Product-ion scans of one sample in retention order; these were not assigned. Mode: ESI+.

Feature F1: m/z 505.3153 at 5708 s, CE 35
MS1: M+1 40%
# large [>25%]
177.011
# medium [5-25%]
145.047,487.495
# small [<5%]
251.136,431.279,447.524,486.720

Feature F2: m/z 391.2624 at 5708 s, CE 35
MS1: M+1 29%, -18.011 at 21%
# large [>25%]
373.337,374.334
# medium [5-25%]
275.122,277.197,278.209
# small [<5%]
276.173,345.300

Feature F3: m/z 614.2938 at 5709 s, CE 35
# large [>25%]
352.237,356.237,357.131,553.690,567.735,568.701,595.432,596.536,597.407
# medium [5-25%]
359.076,381.230,483.448,540.389,585.661

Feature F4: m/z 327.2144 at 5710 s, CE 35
# large [>25%]
198.050,199.115,227.098,283.217,284.223,308.238,309.248
# medium [5-25%]
226.103,228.082,240.207,241.192,266.234,285.245,298.272

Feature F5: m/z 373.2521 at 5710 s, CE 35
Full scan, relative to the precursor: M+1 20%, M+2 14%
# large [>25%]
275.193,288.275,289.269,345.414,355.332
# medium [5-25%]
219.149,233.186,235.188,247.143,259.172,261.233,273.153,303.237,358.347

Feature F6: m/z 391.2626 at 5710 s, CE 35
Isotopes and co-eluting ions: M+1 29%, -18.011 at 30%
# large [>25%]
373.393,374.329
# medium [5-25%]
275.206,277.215
# small [<5%]
278.220

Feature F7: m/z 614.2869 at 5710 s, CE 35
# large [>25%]
358.254,595.449,596.625
# medium [5-25%]
269.303,355.204,356.259,357.161,425.151,483.315,555.462,567.543,568.362,569.481,570.422

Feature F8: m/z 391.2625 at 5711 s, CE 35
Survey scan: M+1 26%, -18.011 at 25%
# large [>25%]
373.312,374.330
# medium [5-25%]
275.231,277.204,278.230
# small [<5%]
276.190

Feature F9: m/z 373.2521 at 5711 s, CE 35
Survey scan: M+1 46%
# large [>25%]
247.137,273.192,275.164,288.212,289.213
# medium [5-25%]
219.087,233.147,235.228,259.193,261.144,274.181,287.281,345.352,355.361

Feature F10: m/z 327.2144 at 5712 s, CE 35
# large [>25%]
198.045,199.096,283.245,284.240,309.267
# medium [5-25%]
182.077,225.969,227.088,240.153,241.147,266.196,285.290,298.256,299.315

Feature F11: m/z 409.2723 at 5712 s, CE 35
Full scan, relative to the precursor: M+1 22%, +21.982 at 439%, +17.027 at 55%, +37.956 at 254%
# large [>25%]
267.143,283.199,302.286,381.404,391.323
# medium [5-25%]
239.187,249.224,265.173,301.272,303.349,317.290,351.333,376.271,377.284

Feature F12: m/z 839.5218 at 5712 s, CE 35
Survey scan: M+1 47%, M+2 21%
# large [>25%]
431.375,779.641,820.761,821.790,830.016
# medium [5-25%]
397.147,493.704,508.567,709.898,736.187,751.124,781.413,794.673,802.642

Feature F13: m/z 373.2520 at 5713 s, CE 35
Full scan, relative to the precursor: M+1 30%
# large [>25%]
247.116,275.180,288.255,289.215,355.400
# medium [5-25%]
219.201,233.098,235.179,259.150,261.165,273.199,287.246,345.346,358.271

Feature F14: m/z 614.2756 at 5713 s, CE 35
# large [>25%]
357.206,553.461,555.440,567.605,595.477,596.399,597.362
# medium [5-25%]
356.196,358.189,425.300,525.433,539.238,568.602,579.224

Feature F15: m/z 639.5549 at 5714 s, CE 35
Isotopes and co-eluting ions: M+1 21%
# large [>25%]
389.198,406.990,553.374,621.509
# medium [5-25%]
287.112,369.385,371.193,375.246,387.266,406.255,513.360,578.726,611.525,620.561

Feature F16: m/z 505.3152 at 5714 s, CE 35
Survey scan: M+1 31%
# large [>25%]
177.014
# medium [5-25%]
144.902,486.730,487.458
# small [<5%]
251.193,292.967,417.325,431.387,443.398,447.532,461.441,473.311

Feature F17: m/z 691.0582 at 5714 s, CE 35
# large [>25%]
631.529,672.525,673.446
# medium [5-25%]
357.257,432.389,538.846,591.459,615.478,630.337,632.787,633.625,644.669,645.513,662.671

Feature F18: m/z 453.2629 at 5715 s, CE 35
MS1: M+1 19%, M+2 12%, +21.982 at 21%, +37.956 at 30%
# large [>25%]
243.068,421.253,435.246
# medium [5-25%]
257.214,263.239,407.219
# small [<5%]
211.182,311.216,313.288,343.251,389.356,393.315,403.434,417.463

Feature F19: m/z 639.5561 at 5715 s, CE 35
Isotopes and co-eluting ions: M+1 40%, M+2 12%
# large [>25%]
387.304,389.405,406.861,553.428,554.516,611.655,620.760,621.661
# medium [5-25%]
371.457,375.339,419.463,513.346,565.396,579.124

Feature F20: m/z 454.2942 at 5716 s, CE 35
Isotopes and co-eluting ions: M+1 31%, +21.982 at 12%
# large [>25%]
202.104,253.148,422.312,423.329
# medium [5-25%]
207.197,225.179,227.131,254.124,270.107,380.274,381.284,426.327,436.302,437.333

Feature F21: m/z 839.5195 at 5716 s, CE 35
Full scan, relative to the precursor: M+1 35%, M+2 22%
# large [>25%]
431.362,709.281,794.724,820.872,821.709
# medium [5-25%]
308.223,657.472,658.860,710.225,712.419,751.586,780.688,795.721,822.647

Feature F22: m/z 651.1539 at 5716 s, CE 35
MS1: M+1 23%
# large [>25%]
271.109,519.267
# medium [5-25%]
475.148,632.481,633.533
# small [<5%]
403.147,433.093,509.493,521.442,563.421,565.164,591.437,607.484,619.330

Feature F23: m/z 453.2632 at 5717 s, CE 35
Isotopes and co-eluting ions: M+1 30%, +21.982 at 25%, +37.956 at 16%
# large [>25%]
243.051,421.251,435.341
# medium [5-25%]
257.202,263.182,311.189,393.270,434.258
# small [<5%]
211.150,389.354,395.356,403.366,407.165,417.413

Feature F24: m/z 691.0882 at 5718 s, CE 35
# large [>25%]
519.436,633.570,646.002,672.235,672.862,673.621
# medium [5-25%]
357.086,513.318,589.446,603.802,631.667,644.695,647.046,655.483

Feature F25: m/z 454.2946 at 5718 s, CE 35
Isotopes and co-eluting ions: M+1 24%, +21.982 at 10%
# large [>25%]
202.157,253.153,422.258,423.324
# medium [5-25%]
207.136,225.095,227.099,254.129,270.156,380.217,381.242,426.322,436.287,437.347

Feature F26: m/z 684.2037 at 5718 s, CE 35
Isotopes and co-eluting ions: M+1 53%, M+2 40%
# large [>25%]
341.165,355.106,429.149,665.577
# medium [5-25%]
324.944,444.748,557.470,597.670,623.322,639.446,666.531
# small [<5%]
331.410,358.752,598.565

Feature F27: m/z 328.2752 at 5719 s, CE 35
# large [>25%]
268.286,309.247,310.245
# medium [5-25%]
128.949,170.056,199.085,213.189,227.233,228.187,249.280,281.201,285.301,299.324,300.338

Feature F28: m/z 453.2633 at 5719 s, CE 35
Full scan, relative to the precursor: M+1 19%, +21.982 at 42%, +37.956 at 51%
# large [>25%]
243.078,421.232,435.268
# medium [5-25%]
211.202,257.245,263.238,407.233,417.379
# small [<5%]
311.242,313.268,343.195,389.418,393.366,403.276

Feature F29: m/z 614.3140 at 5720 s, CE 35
# large [>25%]
356.169,357.158,553.356,567.731,595.417,596.376,597.357
# medium [5-25%]
358.085,358.951,516.535,554.210,555.476,578.720,582.520

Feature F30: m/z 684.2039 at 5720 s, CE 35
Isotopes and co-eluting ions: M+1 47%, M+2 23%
# large [>25%]
341.151,355.083,429.136,665.625
# medium [5-25%]
267.062,281.180,325.236,369.331,489.244,537.141,597.444,598.660,647.615,666.733

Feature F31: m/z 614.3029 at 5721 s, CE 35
# large [>25%]
357.068,595.470,596.533
# medium [5-25%]
334.195,355.149,358.002,525.397,539.296,553.546,554.309,569.554,578.391,586.523,597.363

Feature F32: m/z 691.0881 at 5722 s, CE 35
# large [>25%]
519.482,629.556,672.526,673.687
# medium [5-25%]
413.397,463.322,512.619,517.585,562.395,573.437,631.470,645.656,646.842,655.764

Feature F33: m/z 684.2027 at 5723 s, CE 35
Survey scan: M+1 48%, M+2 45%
# large [>25%]
341.191,429.063,665.548
# medium [5-25%]
280.991,325.100,355.202,359.025,430.450,597.592,623.537,625.365,637.267,649.099,666.526

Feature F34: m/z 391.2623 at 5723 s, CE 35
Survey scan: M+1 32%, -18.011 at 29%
# large [>25%]
373.330
# medium [5-25%]
275.137,277.174
# small [<5%]
345.279

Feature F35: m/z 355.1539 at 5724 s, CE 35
# large [>25%]
267.087,287.073,336.340
# medium [5-25%]
219.143,284.854,314.105,337.311
# small [<5%]
253.199,256.120,270.135

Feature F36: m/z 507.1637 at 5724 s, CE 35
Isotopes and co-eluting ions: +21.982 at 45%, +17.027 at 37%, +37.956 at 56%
# large [>25%]
165.072,193.018
# medium [5-25%]
176.993,299.159,447.415,449.387,461.439,475.422,488.525,489.448
# small [<5%]
161.073,335.188,419.312,423.166

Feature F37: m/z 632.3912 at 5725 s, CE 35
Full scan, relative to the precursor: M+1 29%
# large [>25%]
491.513,613.725,614.469
# small [<5%]
415.218,557.442,571.627,572.856,573.731,585.559,587.508

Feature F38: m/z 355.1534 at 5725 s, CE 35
# large [>25%]
267.060,287.114
# medium [5-25%]
219.025,284.924,313.278,313.922,336.341,337.312
# small [<5%]
204.147,331.086

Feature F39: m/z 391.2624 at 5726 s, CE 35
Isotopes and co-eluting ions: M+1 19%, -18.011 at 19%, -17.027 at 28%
# large [>25%]
373.318
# medium [5-25%]
275.211,277.239
# small [<5%]
149.011,345.401,362.346,363.340

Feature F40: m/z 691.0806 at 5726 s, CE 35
# large [>25%]
519.407,672.534,673.571
# medium [5-25%]
311.183,359.760,445.265,468.220,501.481,536.522,617.354,630.604,631.522,647.561,660.674

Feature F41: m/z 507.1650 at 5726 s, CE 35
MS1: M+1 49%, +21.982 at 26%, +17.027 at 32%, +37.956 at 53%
# large [>25%]
165.100,193.028
# medium [5-25%]
447.391,449.481,488.460,489.452
# small [<5%]
160.974,299.157,335.335,381.273,418.742,423.164,475.309,479.258

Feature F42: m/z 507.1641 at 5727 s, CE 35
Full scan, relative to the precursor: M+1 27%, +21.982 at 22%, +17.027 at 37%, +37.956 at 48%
# large [>25%]
164.988,193.102
# medium [5-25%]
445.336,447.458,449.443,479.330,488.488,489.474
# small [<5%]
160.953,176.971,419.356,421.508,422.322,471.070

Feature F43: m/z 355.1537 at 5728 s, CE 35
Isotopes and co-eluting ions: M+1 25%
# large [>25%]
267.011,287.037
# medium [5-25%]
218.992,285.101,313.776,336.333,337.276
# small [<5%]
256.077,313.110,331.380,339.192

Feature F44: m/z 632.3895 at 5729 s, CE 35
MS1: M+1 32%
# large [>25%]
491.367,613.770,614.615
# small [<5%]
411.328,475.411,502.383,557.389,569.265,571.586,573.498,588.498,600.892

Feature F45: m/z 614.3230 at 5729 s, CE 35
# large [>25%]
352.312,356.127,357.070,595.483,596.596,597.562
# medium [5-25%]
333.997,351.350,358.079,406.949,425.221,555.441,558.361,567.573

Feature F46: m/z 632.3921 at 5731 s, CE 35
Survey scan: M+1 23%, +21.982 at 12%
# large [>25%]
491.491,613.738,614.485
# small [<5%]
457.121,571.526,587.401,596.663,599.544

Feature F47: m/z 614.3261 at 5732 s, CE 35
# large [>25%]
357.216,359.240,553.563,567.596,595.365,596.482
# medium [5-25%]
267.072,309.081,351.251,356.153,441.456,554.360,578.571,597.438

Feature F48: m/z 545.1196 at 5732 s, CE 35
# large [>25%]
485.163,526.477,527.485
# medium [5-25%]
299.252,362.908,415.390,471.245,487.447,495.349,503.546,508.479,513.327,515.341,517.477

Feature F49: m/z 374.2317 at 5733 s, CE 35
# large [>25%]
222.145,328.270,346.296
# medium [5-25%]
176.122,232.977,250.194,273.248,275.156,276.223,289.242,304.369,331.336,355.290,356.350

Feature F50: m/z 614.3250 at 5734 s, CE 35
# large [>25%]
356.909,358.100,595.408,596.536,597.504
# medium [5-25%]
325.298,334.264,359.244,409.488,484.327,525.521,567.458,568.495,569.562

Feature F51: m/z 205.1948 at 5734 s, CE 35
# large [>25%]
135.152,149.059
# medium [5-25%]
81.067,95.015,107.103,109.071,121.027,123.044,163.065
# small [<5%]
177.177,187.146

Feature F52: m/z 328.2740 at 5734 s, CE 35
# large [>25%]
309.328,310.310
# medium [5-25%]
128.950,213.163,214.183,227.168,228.147,249.239,250.229,268.245,291.363
# small [<5%]
143.162,199.100,286.302

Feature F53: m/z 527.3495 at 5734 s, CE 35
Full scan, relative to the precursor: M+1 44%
# large [>25%]
467.404,485.406,508.572,509.423
# medium [5-25%]
357.326,369.425,383.277,397.197,401.450,439.424,453.252,495.390,498.481,499.571

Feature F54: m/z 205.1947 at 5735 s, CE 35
# large [>25%]
109.000,135.113,149.059
# medium [5-25%]
94.988,107.068,121.068,123.086,163.050
# small [<5%]
81.015,177.129,187.115

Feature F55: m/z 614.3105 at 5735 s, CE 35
# large [>25%]
352.174,357.217,553.591,567.501,595.522,596.495,597.385
# medium [5-25%]
278.141,351.254,359.205,483.250,497.494,578.069,578.751

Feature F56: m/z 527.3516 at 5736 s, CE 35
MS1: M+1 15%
# large [>25%]
467.406,485.434,508.681,509.440
# medium [5-25%]
369.299,373.361,387.401,397.395,428.360,429.366,439.421,484.540,498.501,499.409

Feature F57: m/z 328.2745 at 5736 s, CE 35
# large [>25%]
309.293,310.256
# medium [5-25%]
97.059,129.080,142.922,213.159,227.104,228.128,249.156,250.139,268.229,291.335,292.301,299.203

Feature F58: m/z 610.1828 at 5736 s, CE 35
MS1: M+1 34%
# large [>25%]
355.155
# medium [5-25%]
221.069,267.098,281.024,549.469,591.448,592.475
# small [<5%]
251.051,284.945,371.044,387.126,393.066,521.477,563.513

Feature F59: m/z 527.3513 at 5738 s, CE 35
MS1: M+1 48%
# large [>25%]
467.423,485.445,499.512,508.508,509.505
# medium [5-25%]
297.323,341.295,359.313,369.380,387.323,429.345,439.347,484.389,498.701

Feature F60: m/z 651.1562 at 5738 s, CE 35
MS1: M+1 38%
# large [>25%]
271.042,519.122
# medium [5-25%]
433.055,509.392,632.485,633.513
# small [<5%]
403.193,457.110,475.390,590.396,591.481,601.169,604.396,618.616

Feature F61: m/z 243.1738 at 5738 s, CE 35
# large [>25%]
106.991,145.016,159.013,173.067
# medium [5-25%]
79.032,81.028,92.985,131.065,133.030,135.076,161.149,187.070,215.164,225.205

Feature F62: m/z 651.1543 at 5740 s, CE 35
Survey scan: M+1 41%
# large [>25%]
271.062,519.228
# medium [5-25%]
433.207,565.241,632.661,633.514
# small [<5%]
475.202,509.659,577.299,590.609,591.401,615.371

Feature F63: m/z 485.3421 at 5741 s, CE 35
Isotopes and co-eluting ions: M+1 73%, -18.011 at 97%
# large [>25%]
359.362,387.373,457.479,467.301
# medium [5-25%]
259.124,343.367,345.363,355.269,357.263,369.342,373.312,386.302,425.288,439.175

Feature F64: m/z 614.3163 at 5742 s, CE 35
# large [>25%]
357.020,358.143,567.552,595.514,596.478,597.418
# medium [5-25%]
334.078,352.194,359.245,465.422,550.122,553.523,568.497,569.391

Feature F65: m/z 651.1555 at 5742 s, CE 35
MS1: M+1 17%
# large [>25%]
271.073,519.189
# medium [5-25%]
433.136,565.220,632.580,633.582
# small [<5%]
379.246,403.068,457.324,475.231,591.483,615.695,619.479,631.924

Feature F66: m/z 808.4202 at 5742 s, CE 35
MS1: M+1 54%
# large [>25%]
500.387,501.499,558.531,612.379,678.598,715.555,733.472,789.677,790.652
# medium [5-25%]
566.338,591.313,687.446,705.454,772.557

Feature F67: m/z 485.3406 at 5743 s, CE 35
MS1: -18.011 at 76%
# large [>25%]
359.301,373.330,387.275,457.360,466.842,467.543
# medium [5-25%]
331.338,343.259,386.300,401.416,425.426,439.324,443.523,453.155

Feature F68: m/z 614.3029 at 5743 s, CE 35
# large [>25%]
352.109,356.191,357.152,358.145,359.083,555.367,567.527,595.434,596.433,597.427
# medium [5-25%]
429.247,557.522,568.495,577.706

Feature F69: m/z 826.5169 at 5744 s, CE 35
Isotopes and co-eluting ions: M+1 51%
# large [>25%]
657.473,658.465,807.606,808.561
# medium [5-25%]
413.405,475.436,506.503,522.705,567.370,697.486,711.413,724.566,754.819,789.631

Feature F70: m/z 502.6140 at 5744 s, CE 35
# large [>25%]
410.348,428.416,484.474,485.494
# medium [5-25%]
342.298,354.295,372.003,417.398,444.533,453.238,471.216,474.040
# small [<5%]
403.337,426.368

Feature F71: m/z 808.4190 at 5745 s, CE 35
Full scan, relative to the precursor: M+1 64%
# large [>25%]
558.627,612.591,678.569,687.610,715.597,733.436,746.653,790.630
# medium [5-25%]
483.443,500.445,501.399,630.491,679.499,789.577

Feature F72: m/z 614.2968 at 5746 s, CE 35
# large [>25%]
357.142,550.575,553.421,567.531,595.450,596.523,597.640
# medium [5-25%]
269.113,356.336,358.266,359.184,483.489,524.804,538.850

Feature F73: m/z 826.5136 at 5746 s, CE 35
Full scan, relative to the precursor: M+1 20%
# large [>25%]
657.491,658.368,807.760,808.682
# medium [5-25%]
388.318,423.386,567.242,571.655,658.996,738.800,766.241,781.620,782.793,790.373

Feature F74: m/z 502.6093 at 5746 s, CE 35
# large [>25%]
410.389,428.468,484.437,485.272
# medium [5-25%]
353.194,354.270,439.229,445.723,456.400,470.717
# small [<5%]
425.074,444.538,474.472,492.968

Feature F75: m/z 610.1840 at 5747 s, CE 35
# large [>25%]
355.179
# medium [5-25%]
221.051,267.010,281.189,371.075,549.468,573.545,576.990,591.394,592.483
# small [<5%]
550.497,568.542,574.878,581.361

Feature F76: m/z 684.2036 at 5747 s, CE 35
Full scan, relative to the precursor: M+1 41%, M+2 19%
# large [>25%]
341.084,355.225,429.111,665.525,666.662
# medium [5-25%]
287.339,431.313,439.333,523.612,535.538,597.453,623.438,625.401,639.564

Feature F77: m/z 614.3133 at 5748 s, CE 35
# large [>25%]
283.143,355.954,357.163,358.178,550.372,595.475,596.555,597.614
# medium [5-25%]
267.169,269.073,335.298,359.203,567.744,577.244

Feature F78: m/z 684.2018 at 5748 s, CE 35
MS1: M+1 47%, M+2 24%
# large [>25%]
341.056,355.206,429.087,665.685
# medium [5-25%]
267.101,325.120,358.094,479.393,507.912,528.966,553.341,581.369,623.453,666.615

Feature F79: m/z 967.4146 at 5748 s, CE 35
# large [>25%]
697.594,948.732,949.513,950.693,952.136
# medium [5-25%]
531.088,602.566,652.430,691.323,698.726,707.381,740.327,784.997,789.032

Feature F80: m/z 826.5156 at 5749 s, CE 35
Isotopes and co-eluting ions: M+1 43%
# large [>25%]
568.580,657.681,658.696,781.751,807.635,808.642
# medium [5-25%]
603.529,630.619,666.999,686.703,783.769,790.285,809.602,816.923

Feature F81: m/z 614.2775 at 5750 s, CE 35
# large [>25%]
354.959,356.145,357.157,485.393,553.535,567.533,595.599,596.674,597.501
# medium [5-25%]
358.208,359.168,443.439,568.680,577.429

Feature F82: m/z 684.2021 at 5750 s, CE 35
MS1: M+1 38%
# large [>25%]
341.099,429.101,665.483,666.330
# medium [5-25%]
355.210,358.691,479.422,501.380,595.396,597.370,621.722,623.573,625.753,637.781

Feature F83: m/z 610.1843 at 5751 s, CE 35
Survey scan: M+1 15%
# large [>25%]
267.047,355.226
# medium [5-25%]
221.112,281.215,370.922,573.438,576.869,591.492,592.612
# small [<5%]
284.998,415.188,549.584,552.592,574.487

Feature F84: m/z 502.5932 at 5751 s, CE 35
# large [>25%]
410.306,484.426,485.391
# medium [5-25%]
353.395,354.303,371.996,427.263,428.401,466.728,470.497,471.319
# small [<5%]
358.042,361.353,456.189

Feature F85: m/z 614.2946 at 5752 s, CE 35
# large [>25%]
268.845,357.208,358.129,359.133,539.411,553.583,595.463,596.471,597.393
# medium [5-25%]
282.102,356.149,453.554,567.615,568.586

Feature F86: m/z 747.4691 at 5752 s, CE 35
# large [>25%]
729.417
# medium [5-25%]
345.345,403.072,535.590,545.570,546.624,549.499,575.412,601.567,613.593,685.412,687.751,711.948,730.493

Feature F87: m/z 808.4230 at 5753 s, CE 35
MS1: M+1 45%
# large [>25%]
558.558,612.552,715.517,733.552,789.927,790.682
# medium [5-25%]
501.489,566.514,652.598,669.365,687.395,744.546,746.581,772.591

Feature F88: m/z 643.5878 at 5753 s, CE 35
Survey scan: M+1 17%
# large [>25%]
611.266,625.485,626.781
# medium [5-25%]
511.332,555.237,579.924,581.523,583.454,585.431,598.267,599.532,607.335,615.077,624.523

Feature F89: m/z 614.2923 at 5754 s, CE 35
# large [>25%]
355.194,357.170,358.153,595.436,596.507,597.414
# medium [5-25%]
266.985,352.262,356.143,359.275,553.362,567.723,577.501,582.329

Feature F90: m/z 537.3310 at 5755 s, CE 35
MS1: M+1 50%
# large [>25%]
281.298,311.140,519.363
# medium [5-25%]
182.051,257.243,267.263,297.256,299.355,390.771,391.472,477.283,479.370,518.395,520.482

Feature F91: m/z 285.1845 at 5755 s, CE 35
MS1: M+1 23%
# large [>25%]
144.951,149.019,157.039,159.007,243.226
# medium [5-25%]
117.078,131.106,143.179,170.953,183.140,185.072,201.177,256.268,267.199

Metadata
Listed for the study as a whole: Petroselinum crispum, blank sample
Instrument: LTQ-FT (Thermo Fisher Scientific)
This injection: organism: Petroselinum crispum; cultivar: Paramount; treatment: cultivation shelf grown; tissue: root
Title: LC-MS analysis of parsley
